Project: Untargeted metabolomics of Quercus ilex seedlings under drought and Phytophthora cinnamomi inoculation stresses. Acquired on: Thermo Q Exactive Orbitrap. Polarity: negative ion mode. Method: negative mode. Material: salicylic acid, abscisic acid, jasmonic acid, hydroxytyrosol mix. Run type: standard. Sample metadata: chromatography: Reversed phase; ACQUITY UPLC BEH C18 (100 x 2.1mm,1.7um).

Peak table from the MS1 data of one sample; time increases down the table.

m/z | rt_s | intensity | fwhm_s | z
295.8117 | 59 | 1.2e5 | 69 | -
283.8348 | 59 | 1.2e5 | 76 | -
194.9058 | 59 | 5.6e5 | 155 | -
112.9458 | 59 | 3.3e5 | 11 | -
465.7939 | 59 | 2.6e5 | 111 | -
256.8738 | 59 | 2.5e5 | 110 | -
195.9060 | 59 | 1.1e5 | 99 | -
161.8940 | 59 | 1.1e5 | 94 | -
198.8948 | 60 | 5.6e5 | 222 | -
196.9409 | 60 | 3.9e5 | 194 | -
99.9256 | 60 | 2.6e5 | 40 | -
367.8165 | 60 | 2.0e5 | 85 | -
245.8688 | 60 | 1.7e5 | 117 | -
151.8966 | 60 | 1.5e5 | 38 | -
110.9851 | 60 | 1.0e5 | 46 | -
427.8493 | 60 | 9.1e4 | 29 | -
214.9340 | 60 | 7.9e4 | 40 | -
195.0508 | 60 | 7.7e4 | 22 | -
113.0263 | 61 | 1.8e5 | 6 | -
247.8482 | 61 | 1.1e5 | 24 | -
363.8455 | 62 | 1.2e5 | 19 | -
216.8537 | 63 | 2.4e5 | 81 | -
177.0405 | 63 | 2.3e5 | 396 | -
165.0555 | 63 | 1.9e5 | 152 | -
199.8993 | 63 | 9.2e4 | 41 | -
113.1227 | 63 | 9.0e4 | 16 | -
232.9319 | 63 | 8.0e4 | 51 | -
206.8991 | 64 | 1.3e5 | 77 | -
432.7729 | 64 | 8.1e4 | 18 | -
112.4053 | 65 | 1.1e5 | 17 | -
113.1532 | 65 | 1.1e5 | 5 | -
376.8326 | 65 | 9.0e4 | 13 | -
202.9133 | 66 | 9.2e4 | 108 | -
127.0400 | 67 | 9.6e4 | 158 | -
112.9464 | 68 | 2.6e5 | 8 | -
202.9071 | 68 | 2.1e5 | 107 | -
463.8049 | 68 | 1.8e5 | 44 | -
242.8950 | 68 | 1.4e5 | 34 | -
116.9326 | 68 | 1.3e5 | 10 | -
379.8221 | 68 | 8.0e4 | 67 | -
199.9401 | 68 | 9.9e4 | 66 | -
341.8577 | 68 | 9.5e4 | 6 | -
87.0087 | 69 | 5.5e5 | 319 | -
443.8121 | 70 | 3.1e5 | 107 | -
281.8456 | 70 | 1.6e5 | 59 | -
298.8671 | 70 | 1.2e5 | 84 | -
286.9086 | 70 | 1.1e5 | 18 | -
286.9938 | 70 | 1.1e5 | 19 | -
414.8306 | 70 | 1.0e5 | 20 | -
112.4183 | 71 | 5.1e5 | 8 | -
199.9360 | 71 | 2.4e5 | 158 | 1
403.7931 | 71 | 1.1e5 | 70 | -
258.9156 | 71 | 9.0e4 | 33 | -
510.8589 | 71 | 7.7e4 | 19 | -
231.8846 | 72 | 1.6e5 | 13 | -
116.9241 | 72 | 1.3e5 | 61 | -
183.8866 | 72 | 8.9e4 | 55 | -
387.1145 | 72 | 8.6e4 | 25 | -
296.8462 | 72 | 7.9e4 | 11 | -
348.8430 | 73 | 1.1e5 | 74 | -
267.8168 | 73 | 8.8e4 | 105 | -
221.0552 | 73 | 8.8e4 | 193 | -
197.9401 | 74 | 3.3e5 | 192 | -
116.9250 | 74 | 1.1e5 | 33 | -
142.9463 | 74 | 1.0e5 | 49 | -
188.8877 | 74 | 9.8e4 | 37 | -
113.5563 | 75 | 5.2e5 | 12 | -
162.8934 | 75 | 2.5e5 | 117 | -
96.5194 | 75 | 1.6e5 | 27 | -
410.7911 | 75 | 1.5e5 | 31 | -
154.9465 | 75 | 1.2e5 | 63 | -
188.9076 | 75 | 1.2e5 | 74 | -
381.8111 | 75 | 1.0e5 | 67 | -
240.9026 | 75 | 1.0e5 | 22 | -
187.8888 | 75 | 8.4e4 | 38 | -
153.8686 | 75 | 7.8e4 | 13 | -
441.8229 | 76 | 2.7e5 | 105 | -
187.0976 | 76 | 1.0e5 | 168 | -
304.8748 | 76 | 9.0e4 | 23 | -
112.4183 | 77 | 4.9e5 | 10 | -
208.9312 | 77 | 1.3e5 | 13 | -
194.9004 | 77 | 1.3e5 | 80 | -
318.8533 | 77 | 1.0e5 | 90 | -
113.1526 | 77 | 9.8e4 | 11 | -
112.9993 | 77 | 1.7e5 | 15 | -
376.8323 | 77 | 8.3e4 | 6 | -
200.8903 | 78 | 2.4e5 | 165 | -
532.8411 | 78 | 1.0e5 | 34 | -
118.9267 | 79 | 5.5e5 | 28 | -
307.8834 | 79 | 9.2e4 | 85 | -
93.0078 | 79 | 8.2e4 | 25 | -
113.0114 | 80 | 1.6e5 | 14 | -
235.0224 | 80 | 1.1e5 | 10 | -
97.4243 | 80 | 1.0e5 | 9 | -
112.9958 | 81 | 1.6e5 | 11 | -
112.9593 | 81 | 1.3e5 | 22 | -
178.8842 | 81 | 1.1e5 | 55 | -
189.0769 | 81 | 7.7e4 | 34 | -
331.9324 | 81 | 2.5e5 | 8 | -
163.0249 | 81 | 1.9e5 | 128 | -
349.9373 | 81 | 1.1e5 | 6 | -
287.9160 | 82 | 7.6e5 | 8 | -
112.9776 | 82 | 3.5e5 | 3 | -
149.0243 | 82 | 2.9e5 | 23 | -
385.8926 | 82 | 1.3e5 | 7 | -
113.0060 | 82 | 8.2e4 | 10 | -
352.8718 | 82 | 7.7e4 | 6 | -
281.9499 | 83 | 9.2e5 | 8 | -
113.5562 | 83 | 6.9e5 | 11 | -
235.9444 | 83 | 5.1e5 | 9 | -
97.4231 | 83 | 1.8e5 | 28 | -
253.9552 | 83 | 1.5e5 | 8 | -
339.8868 | 83 | 1.4e5 | 9 | -
327.9737 | 83 | 1.1e5 | 6 | -
271.9213 | 83 | 8.2e4 | 6 | -
112.4191 | 84 | 6.6e5 | 18 | -
75.0087 | 84 | 5.8e5 | 7 | -
113.9854 | 85 | 1.2e5 | 3 | -
112.9458 | 85 | 2.8e5 | 14 | -
316.8535 | 85 | 2.8e5 | 105 | -
541.7885 | 85 | 7.9e4 | 67 | -
340.8769 | 86 | 8.0e4 | 51 | -
284.8687 | 87 | 1.8e5 | 72 | -
113.0117 | 88 | 1.4e5 | 28 | -
114.9516 | 88 | 1.1e5 | 20 | -
113.1226 | 88 | 1.0e5 | 19 | -
80.9748 | 88 | 8.2e4 | 27 | -
96.9664 | 89 | 5.2e5 | 15 | -
112.4176 | 89 | 3.4e5 | 4 | -
113.1534 | 89 | 9.5e4 | 7 | -
158.8931 | 89 | 1.1e5 | 72 | -
75.0087 | 90 | 5.9e5 | 3 | -
113.5546 | 90 | 3.0e5 | 6 | -
334.8510 | 91 | 1.2e5 | 69 | -
294.8712 | 92 | 1.4e5 | 38 | -
123.0450 | 92 | 7.6e4 | 30 | -
89.0244 | 93 | 9.6e5 | 25 | -
75.0087 | 93 | 5.9e5 | 4 | -
96.9663 | 93 | 5.2e5 | 15 | -
300.8899 | 93 | 1.6e5 | 94 | -
292.8745 | 93 | 1.3e5 | 16 | -
93.0078 | 93 | 1.0e5 | 23 | -
289.8860 | 93 | 9.2e4 | 68 | -
316.9070 | 93 | 8.0e4 | 42 | -
113.0243 | 94 | 5.1e5 | 19 | -
132.9463 | 94 | 3.7e5 | 74 | -
243.8962 | 94 | 1.4e5 | 97 | -
127.0149 | 94 | 1.3e5 | 8 | -
139.0400 | 94 | 1.2e5 | 65 | -
432.7728 | 94 | 8.6e4 | 95 | -
244.9000 | 94 | 8.4e4 | 17 | -
391.8409 | 94 | 2.5e5 | 76 | -
129.0558 | 94 | 9.4e4 | 86 | -
305.8164 | 94 | 8.0e4 | 24 | -
439.8337 | 95 | 1.3e5 | 77 | -
242.8595 | 95 | 9.3e4 | 70 | -
140.9765 | 95 | 8.9e4 | 4 | -
171.0662 | 95 | 8.8e4 | 23 | -
354.8506 | 96 | 1.4e5 | 30 | -
116.9324 | 96 | 1.3e5 | 15 | -
187.8888 | 96 | 9.1e4 | 27 | -
188.8660 | 96 | 7.9e4 | 45 | -
161.0244 | 97 | 9.3e4 | 22 | -
112.4194 | 98 | 6.3e5 | 7 | -
164.8954 | 98 | 1.1e5 | 84 | -
254.8846 | 98 | 8.3e4 | 71 | -
113.5570 | 98 | 5.8e5 | 14 | -
97.4237 | 98 | 1.4e5 | 24 | -
199.0975 | 98 | 9.4e4 | 21 | -
75.0087 | 99 | 6.5e5 | 8 | -
126.0275 | 99 | 1.7e5 | 69 | -
197.0455 | 99 | 1.1e5 | 14 | -
207.0663 | 101 | 1.2e5 | 25 | -
113.1532 | 101 | 8.6e4 | 6 | -
427.8493 | 101 | 7.6e4 | 29 | -
242.8926 | 102 | 1.6e5 | 47 | -
112.9597 | 102 | 1.1e5 | 11 | -
112.4181 | 102 | 5.2e5 | 5 | -
414.8305 | 103 | 7.8e4 | 83 | -
112.4045 | 104 | 1.3e5 | 16 | -
112.8489 | 104 | 7.7e4 | 7 | -
118.9267 | 105 | 5.6e5 | 15 | -
387.1144 | 105 | 2.2e5 | 5 | -
242.8956 | 105 | 1.2e5 | 8 | -
311.8515 | 105 | 8.9e4 | 19 | -
85.0295 | 105 | 7.7e4 | 50 | -
75.0087 | 106 | 6.2e5 | 8 | -
103.0399 | 106 | 1.5e5 | 41 | -
116.9327 | 106 | 1.4e5 | 15 | -
89.0244 | 107 | 9.2e5 | 32 | -
220.9239 | 107 | 9.3e4 | 13 | -
96.5195 | 107 | 8.8e4 | 13 | -
113.0242 | 107 | 5.6e5 | 31 | -
112.4187 | 107 | 4.0e5 | 9 | -
352.8532 | 108 | 4.0e5 | 178 | -
110.0328 | 108 | 9.0e4 | 96 | -
205.9360 | 109 | 4.3e5 | 187 | -
261.8509 | 109 | 3.5e5 | 284 | -
135.9018 | 109 | 1.1e5 | 49 | -
311.8334 | 109 | 9.4e4 | 153 | -
146.9612 | 109 | 8.2e4 | 58 | -
101.0243 | 110 | 5.2e5 | 43 | -
113.0050 | 110 | 8.6e4 | 28 | -
343.8458 | 111 | 2.8e5 | 127 | -
267.0723 | 111 | 8.8e4 | 39 | -
113.1533 | 112 | 9.1e4 | 9 | -
118.9266 | 113 | 4.4e5 | 3 | -
113.0260 | 113 | 1.8e5 | 17 | -
97.0009 | 113 | 9.1e4 | 85 | -
96.9771 | 113 | 8.1e4 | 10 | -
112.4213 | 114 | 1.6e5 | 6 | -
341.8577 | 117 | 1.3e5 | 69 | -
161.9257 | 117 | 1.0e5 | 54 | -
113.1534 | 117 | 9.0e4 | 8 | -
224.8611 | 117 | 8.2e4 | 51 | -
179.9362 | 118 | 4.9e5 | 196 | -
75.0087 | 119 | 5.6e5 | 8 | -
112.9464 | 121 | 2.4e5 | 14 | -
324.8597 | 122 | 1.3e5 | 116 | -
113.1532 | 124 | 9.5e4 | 6 | -
235.0458 | 124 | 8.7e4 | 80 | -
160.8927 | 124 | 1.7e5 | 118 | -
229.8741 | 125 | 9.8e4 | 15 | -
96.9380 | 127 | 8.6e4 | 48 | -
309.9008 | 127 | 7.7e4 | 58 | -
113.5569 | 128 | 3.8e5 | 17 | -
112.4188 | 128 | 3.6e5 | 6 | -
97.4240 | 128 | 9.9e4 | 25 | -
75.0087 | 128 | 6.3e5 | 10 | -
112.9991 | 129 | 1.6e5 | 6 | -
112.9698 | 129 | 1.4e5 | 14 | -
114.9516 | 129 | 1.2e5 | 43 | -
242.8949 | 130 | 1.3e5 | 19 | -
118.9267 | 131 | 5.1e5 | 9 | -
163.9413 | 131 | 2.6e5 | 165 | -
112.4053 | 133 | 1.3e5 | 16 | -
585.7524 | 133 | 9.0e4 | 37 | -
113.0013 | 133 | 9.1e4 | 17 | -
112.9463 | 134 | 2.7e5 | 13 | -
112.8190 | 134 | 1.6e5 | 23 | -
189.0405 | 135 | 4.5e5 | 27 | -
240.9027 | 135 | 1.1e5 | 182 | -
199.8992 | 136 | 8.9e4 | 24 | -
435.8041 | 137 | 7.8e4 | 89 | -
75.0087 | 137 | 6.3e5 | 10 | -
113.5707 | 137 | 1.7e5 | 105 | -
116.9250 | 137 | 1.0e5 | 47 | -
371.8497 | 137 | 8.3e4 | 41 | -
123.9464 | 138 | 1.3e5 | 116 | -
283.9131 | 138 | 1.2e5 | 15 | -
242.8926 | 138 | 1.2e5 | 36 | -
96.9663 | 140 | 5.3e5 | 12 | -
116.9241 | 140 | 1.3e5 | 51 | -
113.5716 | 140 | 1.1e5 | 6 | -
208.9309 | 140 | 1.0e5 | 37 | -
189.0769 | 141 | 8.4e4 | 15 | -
208.9349 | 141 | 2.3e5 | 85 | -
113.0118 | 141 | 1.5e5 | 41 | -
118.9267 | 143 | 5.2e5 | 24 | -
113.0253 | 143 | 4.2e5 | 5 | -
112.9464 | 143 | 2.7e5 | 6 | -
242.8939 | 143 | 1.3e5 | 17 | -
112.9586 | 143 | 1.2e5 | 24 | -
139.0400 | 143 | 9.5e4 | 42 | -
116.9325 | 144 | 1.4e5 | 21 | -
184.8897 | 144 | 8.1e4 | 52 | -
96.9664 | 146 | 4.8e5 | 24 | -
225.8972 | 146 | 4.0e5 | 248 | -
91.4612 | 146 | 8.8e4 | 6 | -
188.8660 | 146 | 8.7e4 | 68 | -
112.9453 | 147 | 3.2e5 | 21 | -
112.4202 | 147 | 2.2e5 | 12 | -
307.8833 | 147 | 1.0e5 | 29 | -
113.1226 | 147 | 9.0e4 | 16 | -
110.0327 | 147 | 7.9e4 | 33 | -
113.5550 | 148 | 2.2e5 | 11 | -
426.8069 | 148 | 1.4e5 | 76 | -
173.0819 | 150 | 8.3e4 | 70 | -
325.9010 | 151 | 7.8e4 | 44 | -
113.0059 | 152 | 8.1e4 | 11 | -
116.9328 | 153 | 1.4e5 | 10 | -
251.9380 | 154 | 8.9e4 | 18 | -
109.0658 | 154 | 7.9e4 | 15 | -
197.0454 | 154 | 7.6e4 | 28 | -
111.9977 | 155 | 1.0e5 | 45 | -
387.8623 | 155 | 9.3e4 | 109 | -
89.0244 | 156 | 9.7e5 | 50 | -
75.0087 | 156 | 5.9e5 | 18 | -
112.4179 | 156 | 5.6e5 | 5 | -
129.0193 | 156 | 3.6e5 | 486 | -
164.9475 | 156 | 1.9e5 | 131 | -
113.5707 | 156 | 1.8e5 | 53 | -
112.4044 | 156 | 1.7e5 | 12 | -
118.0298 | 156 | 9.8e4 | 49 | -
195.0508 | 156 | 9.3e4 | 69 | -
113.5563 | 157 | 6.4e5 | 9 | -
97.4231 | 157 | 1.2e5 | 18 | -
238.1085 | 158 | 8.2e4 | 10 | -
177.0192 | 158 | 7.8e4 | 13 | -
112.8190 | 159 | 1.6e5 | 15 | -
191.0194 | 159 | 8.6e4 | 30 | -
262.9116 | 159 | 8.0e4 | 93 | -
202.9133 | 159 | 7.7e4 | 40 | -
113.1535 | 160 | 1.3e5 | 7 | -
309.9009 | 160 | 7.8e4 | 20 | -
143.9353 | 161 | 1.4e5 | 250 | -
112.4214 | 163 | 1.5e5 | 6 | -
113.0118 | 163 | 1.3e5 | 10 | -
112.4153 | 163 | 7.7e4 | 11 | -
96.9664 | 163 | 4.4e5 | 16 | -
112.4059 | 163 | 1.0e5 | 7 | -
242.8940 | 165 | 1.1e5 | 59 | -
96.5198 | 165 | 8.5e4 | 11 | -
289.8859 | 166 | 8.8e4 | 37 | -
311.8515 | 166 | 8.5e4 | 48 | -
175.0611 | 167 | 8.8e4 | 31 | -
275.8795 | 168 | 1.1e5 | 55 | -
152.9045 | 168 | 8.2e4 | 28 | -
80.9748 | 168 | 7.8e4 | 35 | -
113.5568 | 169 | 6.2e5 | 10 | -
97.4240 | 169 | 9.9e4 | 21 | -
114.9516 | 169 | 8.9e4 | 37 | -
365.8842 | 169 | 8.4e4 | 52 | -
181.0143 | 170 | 6.5e5 | 8 | -
426.8565 | 170 | 9.8e4 | 51 | -
118.9267 | 172 | 5.4e5 | 13 | -
99.9256 | 172 | 2.7e5 | 44 | -
122.0245 | 172 | 1.3e5 | 135 | -
116.9328 | 172 | 1.3e5 | 10 | -
101.0243 | 172 | 5.9e5 | 91 | -
115.0398 | 173 | 1.3e5 | 349 | -
153.0557 | 173 | 7.8e4 | 11 | -
113.5718 | 174 | 1.0e5 | 6 | -
199.9401 | 174 | 8.1e4 | 19 | -
96.9663 | 176 | 4.2e5 | 11 | -
113.1534 | 176 | 1.3e5 | 13 | -
97.0011 | 176 | 8.0e4 | 87 | -
186.9294 | 176 | 7.7e4 | 27 | -
343.9058 | 176 | 8.8e4 | 50 | -
113.5570 | 178 | 5.1e5 | 14 | -
298.8670 | 178 | 8.5e4 | 21 | -
340.8769 | 178 | 8.2e4 | 62 | -
264.8820 | 179 | 1.7e5 | 298 | -
456.8464 | 179 | 1.3e5 | 47 | -
184.9569 | 179 | 9.0e4 | 26 | -
131.0349 | 180 | 3.6e5 | 510 | -
164.9641 | 181 | 8.0e4 | 22 | -
310.8814 | 182 | 7.8e4 | 25 | -
191.0191 | 182 | 7.7e4 | 19 | -
233.8603 | 184 | 8.6e4 | 37 | -
111.0202 | 184 | 1.1e5 | 173 | -
112.4215 | 184 | 9.2e4 | 7 | -
97.4239 | 186 | 8.2e4 | 8 | -
409.8442 | 187 | 1.0e5 | 61 | -
118.9267 | 188 | 5.8e5 | 11 | -
112.9592 | 188 | 1.4e5 | 19 | -
356.8309 | 188 | 1.3e5 | 24 | -
309.9008 | 188 | 7.9e4 | 11 | -
203.0561 | 189 | 3.3e5 | 10 | -
113.1534 | 189 | 1.2e5 | 11 | -
113.0045 | 189 | 8.9e4 | 39 | -
314.8963 | 189 | 7.9e4 | 10 | -
186.9294 | 189 | 7.8e4 | 17 | -
89.0244 | 190 | 8.8e5 | 18 | -
99.0088 | 190 | 1.7e5 | 28 | -
175.0611 | 190 | 8.1e4 | 9 | -
114.9516 | 191 | 8.6e4 | 6 | -
113.5708 | 192 | 1.5e5 | 29 | -
116.9326 | 192 | 1.4e5 | 49 | -
123.9464 | 192 | 9.1e4 | 23 | -
236.9300 | 193 | 3.7e5 | 292 | -
118.9267 | 194 | 5.3e5 | 15 | -
371.8496 | 194 | 8.0e4 | 21 | -
187.0612 | 195 | 3.3e5 | 10 | -
112.9584 | 195 | 1.1e5 | 23 | -
139.0400 | 195 | 9.0e4 | 76 | -
112.9990 | 196 | 1.7e5 | 24 | -
113.1533 | 196 | 1.2e5 | 4 | -
113.5555 | 197 | 6.2e5 | 6 | -
113.0115 | 197 | 1.5e5 | 27 | -
134.8649 | 197 | 2.3e5 | 11 | -
208.9309 | 197 | 1.0e5 | 21 | -
112.4181 | 198 | 3.8e5 | 6 | -
401.9208 | 198 | 3.1e5 | 8 | -
295.9826 | 198 | 1.0e5 | 6 | -
251.0326 | 199 | 5.3e5 | 7 | -
189.0324 | 199 | 4.9e5 | 8 | 1
132.8679 | 199 | 4.3e5 | 8 | -
267.0485 | 199 | 4.3e5 | 7 | -
365.9652 | 199 | 3.4e5 | 8 | 1
252.9807 | 199 | 3.1e5 | 8 | -
199.0612 | 199 | 2.9e5 | 7 | -
307.1187 | 199 | 2.8e5 | 6 | -
221.0430 | 199 | 2.6e5 | 7 | -
371.9313 | 199 | 2.5e5 | 6 | -
349.9492 | 199 | 2.4e5 | 6 | -
360.0301 | 199 | 1.9e5 | 6 | -
99.0087 | 199 | 1.6e5 | 7 | -
260.9884 | 199 | 1.5e5 | 6 | -
122.0371 | 199 | 1.5e5 | 6 | -
